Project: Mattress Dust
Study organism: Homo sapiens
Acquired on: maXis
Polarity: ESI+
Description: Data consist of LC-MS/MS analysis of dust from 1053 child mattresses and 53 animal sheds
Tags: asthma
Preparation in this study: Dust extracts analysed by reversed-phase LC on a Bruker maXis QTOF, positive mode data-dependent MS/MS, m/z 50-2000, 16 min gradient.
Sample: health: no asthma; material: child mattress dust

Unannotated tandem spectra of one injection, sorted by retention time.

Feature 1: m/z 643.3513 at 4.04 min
strong (>30%): 643.353
medium (5-30%): 317.072
weak (<5%): 318.064

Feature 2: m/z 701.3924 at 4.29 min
strong (>30%): 701.392

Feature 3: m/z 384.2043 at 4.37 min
strong (>30%): 384.203 384.703

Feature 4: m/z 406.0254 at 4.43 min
strong (>30%): 403.214 383.007 401.018 367.991

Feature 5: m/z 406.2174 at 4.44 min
strong (>30%): 406.215
medium (5-30%): 404.201

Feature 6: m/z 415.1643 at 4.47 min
strong (>30%): 245.070 227.060 263.080 209.048
medium (5-30%): 228.065 171.032 246.074 153.022 415.165
weak (<5%): 264.084

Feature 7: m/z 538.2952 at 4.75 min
strong (>30%): 538.297
medium (5-30%): 535.801 177.113

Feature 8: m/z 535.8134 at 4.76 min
strong (>30%): 177.112 133.089 144.078

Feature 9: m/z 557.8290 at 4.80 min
strong (>30%): 166.090 144.076 177.112 133.084

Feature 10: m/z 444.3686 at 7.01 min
strong (>30%): 307.263 444.367
medium (5-30%): 308.265 325.274 245.225 99.045 95.086 263.237 147.115 309.271

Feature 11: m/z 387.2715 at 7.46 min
strong (>30%): 387.272 254.248
medium (5-30%): 255.250 268.263
weak (<5%): 282.315

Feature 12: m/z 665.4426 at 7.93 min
strong (>30%): 665.443
weak (<5%): 393.151

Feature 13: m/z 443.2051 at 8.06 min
strong (>30%): 443.206
medium (5-30%): 142.939 363.249
weak (<5%): 370.195 319.221

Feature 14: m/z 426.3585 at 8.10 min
strong (>30%): 307.264
medium (5-30%): 308.266 426.357 95.086 309.268
weak (<5%): 109.102 121.101 123.118 107.085 105.070

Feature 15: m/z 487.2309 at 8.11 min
strong (>30%): 487.230
medium (5-30%): 419.176 142.939 383.158 420.180 437.186 401.165 365.142
weak (<5%): 367.281

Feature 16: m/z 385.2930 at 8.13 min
strong (>30%): 255.232
medium (5-30%): 269.247 385.294 256.235 282.283

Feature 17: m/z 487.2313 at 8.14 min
strong (>30%): 487.232
medium (5-30%): 419.176 142.939 437.188 383.158 365.140 401.164 420.180 367.283 438.189

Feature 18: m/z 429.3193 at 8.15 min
strong (>30%): 429.318
medium (5-30%): 307.262 308.264
weak (<5%): 309.275 427.361 109.101

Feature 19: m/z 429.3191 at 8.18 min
strong (>30%): 429.319
medium (5-30%): 307.263 308.267 309.275
weak (<5%): 426.355 323.310 324.311

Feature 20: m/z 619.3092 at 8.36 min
strong (>30%): 619.310
medium (5-30%): 499.357
weak (<5%): 617.367 133.089 501.371 539.355 500.361

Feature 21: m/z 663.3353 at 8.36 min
strong (>30%): 663.336
weak (<5%): 543.381

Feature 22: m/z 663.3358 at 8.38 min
strong (>30%): 663.336
weak (<5%): 543.386 561.394 544.385

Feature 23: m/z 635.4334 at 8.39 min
strong (>30%): 635.433
weak (<5%): 539.418 133.085 177.111 540.410

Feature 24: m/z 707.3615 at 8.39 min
strong (>30%): 707.362
weak (<5%): 607.429 588.424 587.411 606.437 608.429

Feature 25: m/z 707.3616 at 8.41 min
strong (>30%): 707.362
weak (<5%): 587.413 606.427 607.422

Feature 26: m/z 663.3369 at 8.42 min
strong (>30%): 663.336
medium (5-30%): 543.391

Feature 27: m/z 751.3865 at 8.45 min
strong (>30%): 751.387
weak (<5%): 651.456

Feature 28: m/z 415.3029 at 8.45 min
strong (>30%): 415.303
medium (5-30%): 309.277 132.102 310.281 295.264 114.092
weak (<5%): 354.336 296.267 136.921 372.164

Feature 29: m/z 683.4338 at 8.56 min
strong (>30%): 683.434
weak (<5%): 605.437

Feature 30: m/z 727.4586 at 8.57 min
strong (>30%): 727.460
weak (<5%): 177.108

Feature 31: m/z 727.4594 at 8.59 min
strong (>30%): 727.459

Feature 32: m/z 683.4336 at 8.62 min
strong (>30%): 683.432
weak (<5%): 292.238

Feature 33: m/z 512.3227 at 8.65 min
strong (>30%): 512.323
medium (5-30%): 509.332 144.077 166.088 289.163 177.112 510.319
weak (<5%): 433.238 377.208 333.187

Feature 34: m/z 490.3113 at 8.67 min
strong (>30%): 487.361 490.311 488.365
medium (5-30%): 177.110 333.192 487.807 166.090 221.136 133.086
weak (<5%): 377.211

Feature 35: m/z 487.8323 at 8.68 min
strong (>30%): 485.346 177.111 133.087 333.188 377.207
medium (5-30%): 166.092 289.163 269.270

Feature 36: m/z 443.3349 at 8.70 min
strong (>30%): 443.335
weak (<5%): 441.315 333.188 133.086 177.111

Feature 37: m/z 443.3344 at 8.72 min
strong (>30%): 443.335
medium (5-30%): 283.263
weak (<5%): 441.320 277.096

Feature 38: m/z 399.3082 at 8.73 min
strong (>30%): 399.309 309.278
medium (5-30%): 310.284 283.263 397.290
weak (<5%): 121.064 311.313

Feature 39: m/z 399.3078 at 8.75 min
strong (>30%): 399.308 309.277
medium (5-30%): 310.301 310.287 397.292 283.261
weak (<5%): 296.294 311.316

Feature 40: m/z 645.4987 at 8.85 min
strong (>30%): 133.087 177.113 459.279 627.465 169.196
medium (5-30%): 301.277 213.222

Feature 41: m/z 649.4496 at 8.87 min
strong (>30%): 649.449

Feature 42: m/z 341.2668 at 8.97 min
strong (>30%): 341.267
weak (<5%): 283.266 326.306 106.087 298.350

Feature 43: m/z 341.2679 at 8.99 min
strong (>30%): 341.267
weak (<5%): 283.261 298.346

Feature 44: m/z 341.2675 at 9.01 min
strong (>30%): 341.267
weak (<5%): 298.348 233.070

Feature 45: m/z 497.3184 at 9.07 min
strong (>30%): 497.317
medium (5-30%): 177.114 427.208 133.087
weak (<5%): 144.076 333.184 166.088 377.211 494.818

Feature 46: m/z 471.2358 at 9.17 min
strong (>30%): 471.236
medium (5-30%): 142.939
weak (<5%): 391.281

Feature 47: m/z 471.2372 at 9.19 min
strong (>30%): 471.237
medium (5-30%): 142.940 391.284

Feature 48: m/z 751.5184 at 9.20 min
strong (>30%): 751.518

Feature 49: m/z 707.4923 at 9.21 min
strong (>30%): 707.492

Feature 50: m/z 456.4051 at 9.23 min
strong (>30%): 337.311
medium (5-30%): 456.405 338.314

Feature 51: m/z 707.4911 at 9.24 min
strong (>30%): 707.491
weak (<5%): 706.426 707.676

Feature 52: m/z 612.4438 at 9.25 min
strong (>30%): 612.444
weak (<5%): 133.088 177.112 415.251 597.453 309.293 371.228

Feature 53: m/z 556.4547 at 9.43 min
strong (>30%): 283.263 199.133
medium (5-30%): 284.266 556.453 200.138
weak (<5%): 109.100 285.267

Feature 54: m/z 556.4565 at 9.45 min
strong (>30%): 283.263 199.133
medium (5-30%): 284.267 556.455 200.138 255.230

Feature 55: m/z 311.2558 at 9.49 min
strong (>30%): 311.256

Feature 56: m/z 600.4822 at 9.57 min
strong (>30%): 311.295 215.128 600.481
medium (5-30%): 312.298 216.129
weak (<5%): 217.139 313.303 171.104 126.097

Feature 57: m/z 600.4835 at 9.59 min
strong (>30%): 311.295 215.129
medium (5-30%): 600.483 312.297 216.132
weak (<5%): 313.308 125.096

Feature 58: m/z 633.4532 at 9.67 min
strong (>30%): 633.454

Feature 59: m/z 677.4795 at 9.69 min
strong (>30%): 677.481
weak (<5%): 675.428 283.265

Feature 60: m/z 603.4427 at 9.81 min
strong (>30%): 603.444
medium (5-30%): 311.294

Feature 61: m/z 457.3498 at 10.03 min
strong (>30%): 311.295 457.349 312.296
medium (5-30%): 339.327 325.305 340.328

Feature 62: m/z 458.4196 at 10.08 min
strong (>30%): 311.292
medium (5-30%): 312.297 458.417 339.326

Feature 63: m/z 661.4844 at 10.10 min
strong (>30%): 661.485

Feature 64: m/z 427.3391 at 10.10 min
strong (>30%): 427.339
medium (5-30%): 339.328
weak (<5%): 311.290 340.326

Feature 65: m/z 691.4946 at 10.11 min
strong (>30%): 691.494

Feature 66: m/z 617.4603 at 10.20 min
strong (>30%): 617.459
weak (<5%): 584.388

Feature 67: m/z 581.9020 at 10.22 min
strong (>30%): 283.262 199.132 284.268
medium (5-30%): 133.088 311.293 177.112 188.103 144.076 375.200 333.189

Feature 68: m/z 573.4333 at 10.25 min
strong (>30%): 573.434

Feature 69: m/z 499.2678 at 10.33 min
strong (>30%): 499.269
medium (5-30%): 142.938
weak (<5%): 419.309 420.319 497.349

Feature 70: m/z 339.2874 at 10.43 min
strong (>30%): 339.288

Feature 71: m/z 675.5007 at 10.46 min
strong (>30%): 675.502 675.372

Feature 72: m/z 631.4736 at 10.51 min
strong (>30%): 631.474
medium (5-30%): 631.342

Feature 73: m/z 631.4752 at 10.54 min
strong (>30%): 631.475
weak (<5%): 631.339

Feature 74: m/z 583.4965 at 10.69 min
strong (>30%): 147.103 373.343 315.284 257.246

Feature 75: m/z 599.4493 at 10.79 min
strong (>30%): 599.449
weak (<5%): 598.424

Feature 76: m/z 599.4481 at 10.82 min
strong (>30%): 599.448
medium (5-30%): 597.429

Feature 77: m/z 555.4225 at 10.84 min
strong (>30%): 555.422
weak (<5%): 553.407

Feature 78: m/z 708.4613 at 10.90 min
strong (>30%): 708.462
medium (5-30%): 177.114 166.088 133.086
weak (<5%): 144.077

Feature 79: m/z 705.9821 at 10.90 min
strong (>30%): 133.085 177.113 144.079 221.137 166.089 188.104 333.189

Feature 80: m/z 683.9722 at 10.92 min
strong (>30%): 177.113 166.088 144.075 188.104 133.088 210.119
medium (5-30%): 254.141

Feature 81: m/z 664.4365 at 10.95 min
strong (>30%): 664.436
medium (5-30%): 144.076 221.137
weak (<5%): 166.092 232.130 377.213 661.473 177.110

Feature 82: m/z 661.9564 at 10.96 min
strong (>30%): 659.469 133.088 177.112 188.104 144.077 210.115 377.207
medium (5-30%): 221.134 166.091 232.133

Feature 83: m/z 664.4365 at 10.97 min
strong (>30%): 664.437
medium (5-30%): 133.087 177.114 144.076
weak (<5%): 377.216

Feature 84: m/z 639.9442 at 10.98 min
strong (>30%): 144.076 177.113 133.085 188.102 285.276 377.213 166.089 210.122 290.166

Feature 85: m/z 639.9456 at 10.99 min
strong (>30%): 144.077 166.091 177.113 133.087 377.216 333.185 188.105 117.091 210.114 499.344

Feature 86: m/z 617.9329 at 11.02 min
strong (>30%): 615.443 133.087 177.114 166.091 144.078
medium (5-30%): 188.105 421.238 232.128 134.094 178.117

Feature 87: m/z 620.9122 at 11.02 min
strong (>30%): 620.912
medium (5-30%): 133.087
weak (<5%): 613.331 177.114 166.093

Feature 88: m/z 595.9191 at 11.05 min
strong (>30%): 177.113 133.087 377.216 421.246 144.078 333.190 309.192 385.260 188.100 166.090

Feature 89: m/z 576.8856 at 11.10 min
strong (>30%): 576.884
medium (5-30%): 569.305 377.216 177.108

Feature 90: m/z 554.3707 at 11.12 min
strong (>30%): 554.370
medium (5-30%): 144.078 188.104 166.090
weak (<5%): 377.221 133.088 199.172 333.193 421.235 177.112

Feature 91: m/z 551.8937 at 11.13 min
strong (>30%): 177.111 144.078 333.186 133.086 377.216 166.089 289.163 437.236 481.259

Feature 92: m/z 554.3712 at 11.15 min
strong (>30%): 554.371
medium (5-30%): 552.394 133.087 377.215 311.292 144.076 166.092 199.173

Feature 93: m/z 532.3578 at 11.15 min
strong (>30%): 532.358
medium (5-30%): 133.086 333.188 525.290
weak (<5%): 144.080 177.112 375.203

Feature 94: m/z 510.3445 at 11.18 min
strong (>30%): 510.345
medium (5-30%): 333.191 144.074 437.230 177.116
weak (<5%): 133.088

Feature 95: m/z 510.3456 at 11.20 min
strong (>30%): 510.343
medium (5-30%): 133.085 177.112 144.077 377.220 188.106
weak (<5%): 166.090 481.266 333.192 375.201

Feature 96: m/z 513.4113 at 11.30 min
strong (>30%): 513.412

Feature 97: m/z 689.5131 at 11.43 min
strong (>30%): 689.514
weak (<5%): 687.487

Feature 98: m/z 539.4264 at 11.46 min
strong (>30%): 539.427
weak (<5%): 282.277

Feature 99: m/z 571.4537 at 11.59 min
strong (>30%): 571.452
medium (5-30%): 569.436 568.410

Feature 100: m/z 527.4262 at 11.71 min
strong (>30%): 527.427
medium (5-30%): 525.410

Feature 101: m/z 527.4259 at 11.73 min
strong (>30%): 527.427
medium (5-30%): 525.410

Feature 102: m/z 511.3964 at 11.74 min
strong (>30%): 511.397

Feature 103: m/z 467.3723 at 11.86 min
strong (>30%): 467.371

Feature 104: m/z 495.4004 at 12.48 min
strong (>30%): 495.401
medium (5-30%): 494.563
weak (<5%): 495.576

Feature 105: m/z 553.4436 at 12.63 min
strong (>30%): 553.443

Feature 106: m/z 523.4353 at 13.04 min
strong (>30%): 523.436
medium (5-30%): 522.602
weak (<5%): 523.607
